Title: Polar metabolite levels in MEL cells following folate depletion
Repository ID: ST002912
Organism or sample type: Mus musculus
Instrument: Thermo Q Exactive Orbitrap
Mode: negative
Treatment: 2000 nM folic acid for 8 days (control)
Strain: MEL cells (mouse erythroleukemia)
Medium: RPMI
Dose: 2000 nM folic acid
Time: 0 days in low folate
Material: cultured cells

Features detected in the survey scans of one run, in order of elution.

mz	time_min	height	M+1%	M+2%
604.328	1.83	5.7e4	-	-
235.134	1.83	5.6e4	-	-
496.270	1.85	5.1e5	29	-
325.167	1.85	1.4e5	-	-
469.248	1.85	1.3e5	-	-
375.276	1.85	1.3e5	-	-
244.138	1.85	1.1e5	-	-
195.140	1.85	1.0e5	-	-
236.097	1.85	1.0e5	-	-
569.276	1.85	1.0e5	-	-
232.925	1.85	9.6e4	-	-
568.271	1.85	7.1e4	-	-
219.176	1.87	4.6e5	16	-
193.091	1.87	4.1e5	-	-
163.062	1.87	4.1e5	-	-
571.292	1.87	3.9e5	28	-
478.296	1.87	3.3e5	27	-
288.128	1.87	2.2e5	-	-
331.143	1.87	1.5e5	49	-
168.990	1.87	1.5e5	-	-
267.161	1.87	1.2e5	-	-
285.208	1.87	1.2e5	-	-
243.197	1.87	9.0e4	-	-
197.119	1.87	7.9e4	-	-
207.140	1.87	7.6e4	-	-
462.301	1.87	7.5e4	-	-
209.155	1.87	7.5e4	-	-
315.255	1.87	7.0e4	-	-
227.166	1.87	6.0e4	-	-
443.233	1.87	5.6e4	-	-
282.208	1.90	5.4e5	19	-
584.360	1.90	3.8e5	-	-
452.280	1.90	2.8e5	30	-
436.285	1.90	2.2e5	-	-
435.253	1.90	2.2e5	-	-
482.256	1.90	2.1e5	52	-
211.135	1.90	2.1e5	-	-
423.290	1.90	1.7e5	-	-
568.365	1.90	1.7e5	-	-
464.317	1.90	1.5e5	-	-
480.312	1.90	1.1e5	-	-
407.222	1.90	8.9e4	-	-
580.329	1.90	8.2e4	-	-
483.766	1.90	7.4e4	-	-
215.130	1.90	7.0e4	-	-
197.155	1.90	6.7e4	-	-
283.156	1.90	5.1e4	-	-
314.032	1.90	4.4e4	-	-
554.313	1.92	3.7e5	26	-
409.238	1.92	3.3e5	21	-
395.259	1.92	2.8e5	-	-
329.191	1.92	1.8e5	-	-
329.235	1.92	1.1e5	-	-
213.150	1.92	1.0e5	-	-
225.150	1.92	9.0e4	-	-
285.135	1.92	8.8e4	-	-
255.125	1.92	8.3e4	-	-
570.381	1.92	7.8e4	-	-
495.263	1.92	7.7e4	-	-
450.264	1.92	7.5e4	-	-
471.263	1.92	7.4e4	-	-
353.235	1.92	6.9e4	-	-
540.333	1.92	6.8e4	-	-
192.083	1.92	6.3e4	-	-
281.177	1.92	5.9e4	-	-
271.156	1.92	4.6e4	-	-
113.000	1.92	4.5e4	-	-
498.291	1.95	5.2e5	28	-
542.348	1.95	4.7e5	28	-
253.145	1.95	3.3e5	-	-
470.256	1.95	2.2e5	52	-
227.130	1.95	2.1e5	-	-
268.193	1.95	1.1e5	-	-
209.095	1.95	1.1e5	-	-
171.131	1.95	1.0e5	-	-
313.130	1.95	9.9e4	-	-
270.208	1.95	9.0e4	-	-
260.134	1.95	9.0e4	-	-
153.093	1.95	8.2e4	-	-
122.025	1.95	6.3e4	-	-
216.107	1.95	6.2e4	-	-
149.010	1.97	3.3e5	-	-
258.118	1.97	1.7e5	-	-
163.113	1.97	1.5e5	-	-
361.152	1.97	1.3e5	-	-
457.249	1.97	1.0e5	-	-
281.060	1.97	9.5e4	-	-
183.140	1.97	8.5e4	-	-
468.240	1.97	7.7e4	-	-
381.206	1.97	5.9e4	-	-
228.198	1.99	3.1e5	-	-
202.091	1.99	2.8e5	-	-
249.033	1.99	2.0e5	-	-
201.114	1.99	1.4e5	-	-
149.098	1.99	9.8e4	-	-
274.125	1.99	7.7e4	-	-
215.166	1.99	6.1e4	-	-
271.098	1.99	6.1e4	-	-
73.030	1.99	5.5e4	-	-
143.035	1.99	5.3e4	-	-
